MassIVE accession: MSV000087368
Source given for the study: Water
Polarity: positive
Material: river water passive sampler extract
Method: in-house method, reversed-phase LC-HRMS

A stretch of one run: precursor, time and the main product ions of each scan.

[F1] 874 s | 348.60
Peak m/z = 72.0787 109.0656 116.1047 121.0638 137.0939 138.1249 147.0795 241.1195 330.1702 331.1556 331.1684 337.2020 337.2072 337.2123 346.1939 346.1992 346.2070 346.2331
Relative intensity = 100.0 22.5 26.9 21.9 19.2 73.1 22.6 24.9 24.6 20.6 19.7 26.5 43.6 36.9 37.8 30.6 19.7 21.1

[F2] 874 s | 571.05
Peak m/z = 103.0388 133.0881 514.1971 517.2099 517.2802 517.2897 525.2130 539.2335 539.2596 539.2693 540.2642 540.2707 540.2805 541.2697 555.2301 555.2367 555.2433 556.2429
Relative intensity = 11.8 11.9 13.3 15.6 11.3 13.7 11.3 12.8 100.0 89.6 26.2 20.7 20.1 11.8 17.0 12.2 13.6 11.5

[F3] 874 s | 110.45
Peak m/z = 51.0226 55.0533 55.9339 56.9400 57.9327 58.0642 59.0720 62.9267 62.9289 65.0367 71.9286 72.9346 77.0372 79.0525 80.0467 81.9356 91.0524 91.0551
Relative intensity = 11.2 10.5 100.0 18.8 24.6 84.1 30.5 10.1 9.4 9.5 9.9 40.1 23.9 11.0 9.7 88.8 14.2 10.9

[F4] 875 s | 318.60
Peak m/z = 119.0548 119.0578 134.0551 134.0583 195.0895 196.1046 212.1171 212.1253 213.1223 310.1493 310.1543 310.1691 310.1765 310.1815 311.1515 311.1613 314.1775 315.2136
Relative intensity = 35.2 50.3 33.0 39.6 23.9 28.1 62.0 33.5 23.3 87.5 100.0 24.2 27.7 26.2 30.7 28.0 28.2 30.6

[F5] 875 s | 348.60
Peak m/z = 72.0787 121.0637 123.0786 138.1231 138.1264 165.0524 165.0560 166.1182 284.1142 291.1427 330.1649 331.1580 331.1631 337.2096 338.1409 346.1963 346.2016 346.2068
Relative intensity = 100.0 13.1 15.4 25.3 32.9 13.5 18.0 14.7 13.2 13.5 16.0 18.2 14.1 15.4 14.3 20.1 24.0 17.1

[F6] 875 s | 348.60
Peak m/z = 72.0798 138.1264 165.0506 165.0542 166.1200 166.1237 245.0901 259.1140 284.1118 291.1427 331.1606 331.1656 333.1588 333.1640 333.1691 333.1794 346.1937 346.1989
Relative intensity = 100.0 21.5 15.6 12.8 14.8 12.8 12.7 26.4 27.7 39.6 13.3 13.6 17.0 18.3 17.2 15.5 13.5 15.2

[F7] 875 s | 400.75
Peak m/z = 185.0986 221.1026 221.1068 273.1174 273.1220 375.1291 375.1916 376.2066 377.2039 377.2094 377.2175 378.1561 383.1603 384.1971 387.1416 388.1505 389.1662 391.1684
Relative intensity = 51.2 58.8 53.9 100.0 93.5 51.3 62.8 73.7 60.3 76.0 60.9 51.8 57.3 68.4 55.2 52.8 67.6 51.7

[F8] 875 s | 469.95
Peak m/z = 88.0197 433.1548 436.9498 436.9615 437.1494 438.1920 439.1947 440.2074 442.2274 443.1844 443.1904 444.1751 444.1958 447.1863 449.1360 449.1538 451.1972 466.2065
Relative intensity = 69.9 26.6 100.0 64.3 25.4 27.5 27.0 26.9 25.5 31.7 27.6 26.1 30.0 28.0 26.7 36.9 28.6 35.4

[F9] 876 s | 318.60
Peak m/z = 119.0549 119.0610 134.0568 134.0617 212.1112 212.1152 236.0993 236.1058 236.1101 292.1379 292.1451 310.1520 310.1644 310.1693 311.1492 311.1542 311.1616 315.1340
Relative intensity = 31.0 25.0 28.7 17.9 43.9 57.1 23.8 23.7 26.4 24.1 21.7 100.0 41.4 24.7 19.2 27.0 25.7 18.4

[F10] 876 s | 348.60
Peak m/z = 72.0787 245.0881 245.0925 259.1143 259.1188 284.1144 285.1115 285.1163 291.1453 292.1475 331.1557 331.1633 333.1463 333.1642 333.1693 333.1770 334.1695 334.1772
Relative intensity = 57.9 20.2 28.5 44.9 44.8 54.2 13.0 12.8 100.0 16.6 15.0 16.0 13.0 42.1 43.8 20.5 13.1 12.7

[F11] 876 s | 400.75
Peak m/z = 199.1084 221.1049 273.1199 273.1245 301.0983 371.1943 375.1402 377.2123 381.1818 381.1983 385.1693 385.1804 387.1971 388.1840 389.1665 389.1776 389.1970 399.1838
Relative intensity = 54.3 52.8 100.0 68.1 45.2 47.1 53.7 56.6 51.0 47.4 54.2 47.0 45.5 46.5 64.5 48.0 56.4 56.5

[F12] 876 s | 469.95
Peak m/z = 88.0198 177.0646 436.9501 438.2364 438.9420 438.9479 438.9538 440.1783 443.1493 443.1730 445.1376 447.1570 449.1184 449.1274 450.1812 452.1493 454.2234 461.1373
Relative intensity = 73.0 32.0 100.0 12.8 16.8 16.1 17.3 11.5 12.2 12.0 11.8 11.3 13.1 19.4 13.6 12.7 12.4 13.6

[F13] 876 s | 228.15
Peak m/z = 55.0533 57.0683 69.0072 86.0344 91.0525 97.0394 105.0695 107.0473 114.0655 129.0668 156.0874 157.0887 164.0404 165.0453 166.0279 186.9792 210.9799 219.0950
Relative intensity = 4.2 5.2 7.3 13.0 4.8 5.6 7.0 4.2 15.7 4.4 100.0 4.6 8.9 5.9 4.0 4.4 6.9 7.3

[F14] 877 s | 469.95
Peak m/z = 88.0185 88.0211 177.0627 177.0702 317.9690 345.9694 345.9772 436.9530 437.9543 438.9450 438.9568 441.1803 449.1184 449.1363 452.1732 459.1557 463.1685 463.1805
Relative intensity = 65.0 75.6 26.1 19.8 10.8 17.5 10.4 100.0 10.6 20.9 10.6 10.5 13.4 10.6 10.7 11.6 11.4 10.5

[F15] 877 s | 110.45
Peak m/z = 51.0216 55.9329 56.9401 56.9422 57.9327 58.0642 59.0720 59.9286 62.9267 62.9290 65.0367 71.9274 72.9358 77.0372 79.0526 81.9356 91.0511 91.0538
Relative intensity = 10.5 100.0 15.8 14.4 22.7 87.0 25.3 12.0 10.8 11.5 9.6 9.4 70.4 21.4 9.1 70.2 10.9 12.2

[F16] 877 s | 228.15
Peak m/z = 57.0683 69.0061 69.0084 86.0343 97.0380 114.0654 156.0873 157.0887 164.0386 165.0434 165.0470 212.1479 219.0928 219.0970
Relative intensity = 4.7 7.4 7.8 15.8 6.4 14.4 100.0 4.9 10.3 4.4 5.9 5.2 6.8 5.9

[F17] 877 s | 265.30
Peak m/z = 166.0278 186.9791 210.9819 212.9789 256.0139 257.0122 257.0190 258.0103 259.0102 260.0031 260.0076 260.0121
Relative intensity = 5.9 4.9 7.3 4.2 100.0 9.3 9.5 73.1 6.3 7.6 10.6 5.9

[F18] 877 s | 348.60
Peak m/z = 164.0691 245.0902 259.1187 284.1096 284.1143 285.1115 285.1162 291.1452 291.1524 292.1402 292.1450 292.1546 333.1282 333.1538 333.1641 334.1617 334.1668 334.1745
Relative intensity = 9.6 20.2 52.2 50.8 54.8 10.7 11.8 100.0 38.3 10.5 13.9 8.2 7.9 24.0 40.6 7.3 7.9 8.4

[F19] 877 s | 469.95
Peak m/z = 88.0198 177.0645 177.0683 345.9692 345.9745 436.9529 436.9705 437.9483 437.9571 438.9390 438.9449 438.9537 441.1270 445.1878 449.1123 449.1242 449.1302 449.1629
Relative intensity = 75.2 25.0 21.9 11.0 11.0 100.0 15.1 9.1 10.0 10.5 12.0 13.1 10.0 10.5 9.3 12.8 9.8 10.2

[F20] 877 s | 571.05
Peak m/z = 89.0567 89.0594 133.0832 177.1112 221.1382 531.2467 541.1422 547.3256 547.3322 547.3420 548.3245 548.3344 564.3377 564.3544 564.3611 569.2911 569.3112 569.3414
Relative intensity = 26.6 26.1 51.0 25.1 7.2 8.2 8.2 26.9 34.2 23.2 7.3 12.6 7.8 23.8 24.5 20.8 100.0 7.4

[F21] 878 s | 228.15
Peak m/z = 69.0072 86.0343 97.0394 114.0654 156.0873 157.0904 164.0386 165.0434 165.0470 219.0928
Relative intensity = 7.9 15.3 6.3 15.5 100.0 4.5 10.7 4.6 5.7 6.6

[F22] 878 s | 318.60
Peak m/z = 119.0563 119.0594 134.0584 134.0616 134.0649 196.1066 199.1202 212.1131 212.1193 292.1330 292.1402 292.1450 292.1497 310.1544 311.1466 311.1516 311.1615 311.1664
Relative intensity = 34.8 40.9 34.5 31.1 17.8 23.7 18.2 61.2 58.7 17.8 24.4 23.1 20.0 100.0 26.3 37.4 26.9 18.7

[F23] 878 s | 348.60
Peak m/z = 245.0902 259.1187 284.1120 284.1167 285.1091 285.1186 291.1428 292.1426 292.1474 333.1231 333.1282 333.1385 333.1513 333.1564 333.1615 333.1667 334.1694 334.1771
Relative intensity = 16.4 53.8 56.9 56.3 8.8 9.6 100.0 16.0 13.7 10.8 10.3 9.9 34.0 27.2 40.0 32.6 8.8 8.7

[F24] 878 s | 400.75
Peak m/z = 86.0942 89.0567 109.0655 133.0849 371.1888 371.1996 372.1658 372.1821 372.1956 372.2010 374.1700 374.1890 377.1359 378.3009 381.1570 389.1636 389.1719 389.1885
Relative intensity = 45.5 59.4 44.9 50.1 78.8 100.0 44.1 44.0 53.3 56.1 62.3 56.3 48.7 46.3 50.0 44.4 43.6 43.8

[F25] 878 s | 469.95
Peak m/z = 88.0198 133.0849 177.0683 317.9714 345.9719 345.9797 436.9529 437.9483 437.9571 438.9390 438.9507 438.9566 447.2102 449.1153 449.1272 450.1721 451.2302 457.1813
Relative intensity = 65.2 9.3 21.7 9.8 10.9 9.0 100.0 9.8 9.1 10.8 18.4 12.1 9.7 8.9 10.0 9.7 10.7 9.6

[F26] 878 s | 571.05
Peak m/z = 89.0567 133.0832 177.1075 547.3322 548.3278 564.3611 569.3112
Relative intensity = 15.8 27.2 10.7 19.6 6.3 14.8 100.0

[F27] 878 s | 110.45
Peak m/z = 51.0217 53.0367 55.0523 55.9339 56.9411 56.9432 57.9338 58.0643 59.0720 59.9286 62.9268 65.0367 72.9358 77.0372 77.0397 80.0468 81.9369 91.0538
Relative intensity = 9.6 7.7 7.5 100.0 22.8 10.2 26.8 89.6 25.8 7.8 10.7 9.3 41.1 19.5 11.9 9.5 73.5 12.6

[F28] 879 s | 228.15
Peak m/z = 69.0072 86.0331 91.0525 97.0394 114.0640 156.0874 157.0905 164.0404 165.0435 165.0471 219.0908 219.0950
Relative intensity = 8.0 14.1 4.2 5.2 14.0 100.0 4.4 11.6 4.8 4.6 6.0 6.0

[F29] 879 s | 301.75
Peak m/z = 94.0657 99.0411 105.0680 119.0579 133.0638 134.0568 157.0993 160.0587 162.0524 174.0864 185.0911 195.0876 212.1050 212.1152 213.1203 292.1402 292.1523 300.1514
Relative intensity = 17.7 19.3 16.4 39.8 15.8 44.3 20.2 16.6 17.4 21.0 15.6 20.0 18.6 100.0 18.6 40.7 19.8 19.5

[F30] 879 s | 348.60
Peak m/z = 245.0858 245.0924 245.1012 259.1187 284.1144 291.1405 291.1453 292.1498 333.1206 333.1258 333.1309 333.1385 333.1462 333.1591 333.1667 334.1669 345.1838 345.1942
Relative intensity = 15.8 16.9 13.6 46.3 50.0 100.0 97.0 16.0 16.6 17.4 28.2 13.0 19.7 30.0 32.3 13.4 24.2 12.9

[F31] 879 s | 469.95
Peak m/z = 88.0198 133.0833 177.0683 435.1881 436.9325 436.9501 436.9559 436.9677 438.9420 438.9508 443.1700 443.1759 444.2109 447.1302 447.1837 453.1678 456.1913 464.1479
Relative intensity = 73.8 19.1 16.5 13.4 14.6 100.0 96.1 35.6 13.6 18.1 12.3 12.9 13.3 13.2 13.8 12.4 12.6 12.7

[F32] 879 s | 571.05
Peak m/z = 89.0581 133.0833 177.1075 221.1362 547.3290 548.3345 564.3579 565.3622 569.3114
Relative intensity = 17.7 32.9 13.3 4.8 23.9 7.3 17.4 4.3 100.0

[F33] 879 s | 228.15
Peak m/z = 69.0061 86.0343 91.0538 93.0689 97.0380 97.0408 105.0680 114.0640 156.0874 157.0905 163.0314 163.0350 164.0386 165.0435 165.0489 200.0663 219.0950 221.0715
Relative intensity = 7.2 13.0 5.8 5.4 5.7 4.2 5.8 13.4 100.0 5.3 6.1 4.6 24.0 7.2 7.2 5.4 6.7 5.6

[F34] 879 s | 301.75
Peak m/z = 105.0680 119.0594 134.0568 134.0600 138.0292 147.0795 159.0780 162.0524 162.0560 174.0864 195.0876 212.1152 213.1019 213.1203 292.1402 292.1451 292.1523 293.1441
Relative intensity = 15.6 47.9 35.9 36.3 13.7 16.1 14.6 15.9 17.3 15.5 20.8 100.0 15.3 17.0 27.1 27.6 14.8 14.1

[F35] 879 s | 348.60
Peak m/z = 138.1249 173.0931 259.1142 259.1210 284.1097 284.1168 284.1239 291.1381 291.1453 333.1129 333.1258 333.1385 333.1514 333.1565 333.1642 333.1693 345.1838 345.1890
Relative intensity = 33.6 34.9 46.3 47.0 58.3 61.2 29.1 76.5 100.0 30.8 27.4 32.7 27.3 43.4 34.4 42.0 68.9 62.0

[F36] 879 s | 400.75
Peak m/z = 73.0270 89.0568 121.0607 133.0816 133.0849 215.1027 371.1916 371.1970 372.1930 372.1984 372.2065 373.1768 374.1646 379.1453 380.1628 388.1784 393.1954 398.1802
Relative intensity = 42.5 100.0 53.9 85.2 93.1 40.4 37.3 49.8 39.3 50.3 37.8 44.9 42.4 44.3 43.9 39.5 40.1 37.0

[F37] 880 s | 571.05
Peak m/z = 89.0581 133.0849 177.1075 177.1150 547.3257 547.3323 548.3279 548.3411 564.3512 564.3579 564.3712 565.3622 569.3148
Relative intensity = 14.0 36.5 12.6 9.3 17.2 16.5 4.2 4.3 16.3 13.8 7.4 4.2 100.0

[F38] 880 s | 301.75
Peak m/z = 105.0695 119.0579 134.0600 134.0633 162.0559 173.0949 175.0732 195.0857 195.0896 212.1152 213.1203 213.1265 217.1190 225.0805 259.1052 292.1378 292.1498 295.1160
Relative intensity = 20.6 43.2 45.4 21.9 17.7 21.1 18.4 21.5 20.2 100.0 19.2 20.1 21.8 19.6 19.8 45.6 23.1 19.0

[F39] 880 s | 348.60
Peak m/z = 105.0680 138.1249 145.1010 173.0949 259.1120 284.1096 291.1405 291.1476 333.1232 333.1334 333.1591 333.1642 333.1693 333.1744 345.1707 345.1838 345.1890 345.1968
Relative intensity = 32.5 100.0 32.3 31.5 39.7 46.5 66.4 45.0 33.0 34.5 39.6 32.4 39.4 37.2 39.8 75.3 76.1 49.7

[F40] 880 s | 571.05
Peak m/z = 89.0568 89.0621 133.0849 177.1075 177.1131 547.3323 547.3389 548.3246 548.3345 564.3578 564.3646 564.3712 565.3555 569.2712 569.3113 569.3181
Relative intensity = 21.2 12.3 31.1 11.3 10.4 17.0 11.7 4.3 4.6 10.9 14.7 5.9 4.4 4.7 100.0 89.6

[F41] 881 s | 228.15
Peak m/z = 77.0372 79.0526 91.0511 91.0538 93.0689 105.0680 106.0633 114.0640 115.0527 119.0839 121.0623 156.0856 163.0314 164.0386 165.0471 200.0663 209.1060 221.0735
Relative intensity = 6.3 8.4 7.9 9.7 8.6 11.4 6.3 7.3 6.9 9.9 8.2 34.8 15.9 100.0 16.4 8.4 13.7 24.9

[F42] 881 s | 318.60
Peak m/z = 119.0564 119.0594 121.0623 134.0568 134.0600 190.0691 208.0800 208.0841 212.1132 212.1173 292.1354 292.1426 300.1805 310.1569 310.1619 311.1566 311.1616 315.1714
Relative intensity = 27.1 31.7 33.5 33.2 35.6 91.8 33.0 26.6 49.2 55.8 20.0 35.1 22.0 100.0 54.3 31.6 28.0 18.3

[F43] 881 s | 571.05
Peak m/z = 89.0581 133.0833 177.1094 521.1894 523.2587 523.2683 523.2747 547.3257 547.3356 547.3422 548.3378 555.1805 555.2003 564.3445 564.3546 564.3612 569.2812 569.3147
Relative intensity = 28.2 37.6 17.6 9.2 11.2 11.4 11.9 20.6 19.8 12.3 10.2 10.7 9.2 9.2 20.0 12.1 13.5 100.0

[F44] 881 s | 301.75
Peak m/z = 119.0579 121.0607 134.0568 134.0600 136.0603 136.0636 162.0524 174.0919 195.0876 195.0994 212.1070 212.1152 212.1213 213.1203 259.1052 292.1354 292.1450 292.1522
Relative intensity = 40.0 16.1 36.1 33.5 18.0 18.5 17.6 15.5 23.9 15.5 19.3 100.0 66.6 17.9 15.8 23.7 43.6 17.7

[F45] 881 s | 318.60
Peak m/z = 119.0594 121.0638 134.0584 166.0695 190.0710 195.0915 208.0820 208.0881 212.1132 212.1172 292.1402 300.1805 300.1854 310.1396 310.1544 311.1566 311.1665 315.1689
Relative intensity = 36.5 17.2 23.1 15.9 100.0 17.4 35.3 18.8 39.0 46.2 19.0 29.8 24.9 17.5 79.2 21.6 16.6 15.6

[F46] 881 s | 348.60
Peak m/z = 86.0956 86.0982 105.0666 121.0638 135.0762 138.1265 145.0959 147.0778 173.0931 175.0732 211.1084 227.0880 331.1607 342.1673 345.1733 345.1812 345.1890 346.2279
Relative intensity = 45.3 28.5 24.7 31.9 24.3 100.0 24.5 28.6 27.7 24.8 24.5 37.0 25.4 28.0 35.6 42.8 50.1 27.0

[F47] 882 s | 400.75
Peak m/z = 73.0258 86.0956 89.0568 89.0607 133.0849 227.0901 273.1175 273.1221 273.1268 372.1875 372.1984 372.2119 373.1741 375.1483 379.1671 387.1363 388.1922 389.1720
Relative intensity = 46.7 100.0 55.2 46.2 63.0 85.2 58.7 58.8 76.2 56.9 87.7 46.7 46.7 39.5 43.3 41.8 42.7 42.5

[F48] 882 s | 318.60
Peak m/z = 119.0564 119.0594 134.0584 190.0691 191.0749 195.0935 208.0841 212.1152 292.1426 292.1498 300.1757 300.1830 310.1495 310.1569 310.1693 311.1467 311.1541 311.1615
Relative intensity = 33.3 33.2 36.3 99.0 18.7 17.5 36.4 76.1 26.4 24.1 28.4 24.0 100.0 96.2 23.8 17.1 31.5 26.6

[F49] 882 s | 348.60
Peak m/z = 86.0943 109.0641 123.0787 133.1027 138.1216 138.1265 138.1331 143.0838 173.0931 181.1000 227.0901 227.0965 227.1007 255.1005 330.2085 345.1707 345.1812 345.1916
Relative intensity = 40.0 35.1 31.9 33.3 55.0 100.0 34.5 37.5 36.1 32.0 35.7 39.3 33.5 32.2 38.2 39.2 55.9 35.1

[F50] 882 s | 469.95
Peak m/z = 88.0185 186.0263 186.0320 270.0935 284.0765 436.1463 436.9500 436.9647 437.1701 437.1995 441.1625 444.1931 448.1846 455.1154 455.1244 455.1304 455.1843 457.1243
Relative intensity = 76.6 47.4 59.1 61.8 46.9 49.5 100.0 69.8 47.0 54.7 45.0 42.9 43.7 68.9 81.2 88.2 49.0 49.6

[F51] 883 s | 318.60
Peak m/z = 57.0333 119.0579 134.0584 134.0632 190.0691 195.0915 208.0800 208.0861 212.1172 292.1354 292.1402 292.1450 292.1498 300.1756 310.1519 310.1569 311.1516 311.1590
Relative intensity = 21.2 53.1 36.4 20.3 62.7 17.7 21.9 21.5 69.6 17.7 33.7 24.5 21.5 19.8 96.3 100.0 27.0 36.6

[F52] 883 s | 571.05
Peak m/z = 523.2490 523.2650 523.2747 523.2971 524.2482 524.2642 524.2739 524.2867 539.2203 539.2366 539.2432 545.2584 555.1970 555.2036 555.2168 555.2234 569.2979 569.3113
Relative intensity = 24.9 100.0 94.1 22.5 28.5 25.9 29.1 19.0 17.9 31.0 18.6 24.9 24.8 21.8 21.1 18.0 16.9 19.2

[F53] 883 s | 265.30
Peak m/z = 105.0694 119.0824 128.0607 129.0667 131.0809 131.0842 135.0795 143.0804 145.1010 157.0992 157.1028 173.0930 209.1019 209.1060 213.1244 245.1254 245.1297 255.1095
Relative intensity = 67.3 69.6 50.3 53.9 51.5 68.9 50.3 48.1 49.6 52.1 48.7 59.7 81.6 77.1 50.7 96.5 100.0 55.4

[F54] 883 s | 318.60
Peak m/z = 57.0312 57.0344 59.0483 119.0564 119.0594 134.0600 190.0652 190.0729 212.1111 212.1172 213.1203 292.1426 292.1474 310.1519 310.1692 311.1442 311.1541 311.1640
Relative intensity = 29.2 23.4 16.6 30.0 32.8 26.5 18.6 26.1 40.3 68.1 20.4 21.6 18.6 100.0 16.9 15.7 36.1 22.4

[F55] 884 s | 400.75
Peak m/z = 127.0475 205.1278 205.1338 372.1875 372.1956 372.2092 373.1876 376.2204 376.2313 377.2122 377.2177 377.2286 377.2340 379.1315 379.1370 379.1506 379.1561 381.1982
Relative intensity = 39.9 25.2 26.6 36.9 48.2 28.7 26.4 38.6 100.0 34.9 29.5 25.8 28.5 26.2 30.1 22.7 25.4 25.5

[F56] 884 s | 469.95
Peak m/z = 88.0184 88.0211 126.1235 126.1266 393.1480 436.9412 436.9529 436.9588 437.1906 439.1772 440.1722 443.2054 446.1747 455.1273 457.1783 457.1843 460.1729 467.1894
Relative intensity = 51.3 52.2 69.7 100.0 43.9 71.6 83.4 79.8 43.9 63.5 55.5 44.4 46.9 56.3 62.6 59.2 58.0 44.4

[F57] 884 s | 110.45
Peak m/z = 51.0216 55.0533 55.9328 56.9411 57.9338 58.0642 59.0731 59.9297 60.9852 62.9278 65.0367 71.9297 72.9358 77.0372 79.0526 80.0480 81.9368 91.0537
Relative intensity = 9.5 10.9 100.0 20.5 25.8 79.2 25.1 9.6 7.9 11.6 12.3 7.6 42.1 22.7 8.1 7.7 93.5 11.6

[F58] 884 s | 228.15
Peak m/z = 55.0158 56.0484 77.0372 79.0526 91.0524 93.0675 105.0665 115.0511 117.0672 117.0702 119.0808 119.0839 121.0622 124.0759 129.0667 131.0825 143.0821 164.0403
Relative intensity = 60.4 54.9 58.0 66.7 84.2 68.7 98.5 56.3 54.5 50.9 63.5 91.7 69.8 57.9 56.0 61.6 50.9 100.0

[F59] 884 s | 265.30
Peak m/z = 105.0680 105.0708 119.0808 119.0854 131.0825 141.0657 143.0821 155.0856 159.1169 173.0948 185.0968 197.1046 209.1059 215.0655 245.1275 245.1319 245.1363 259.1457
Relative intensity = 54.7 39.8 43.5 51.4 44.7 38.7 34.9 34.6 41.0 33.9 35.3 63.0 40.2 35.1 100.0 75.3 45.4 38.5

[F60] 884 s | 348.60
Peak m/z = 109.0626 120.0802 121.0638 153.0642 159.0815 171.1186 173.0948 185.0929 185.0968 187.1115 215.1005 227.1027 253.1198 285.1161 330.1700 331.1682 332.1859 345.1314
Relative intensity = 74.3 73.5 81.2 65.2 73.7 63.5 71.5 67.1 66.6 64.3 69.0 100.0 65.6 76.8 71.8 63.4 68.7 80.3
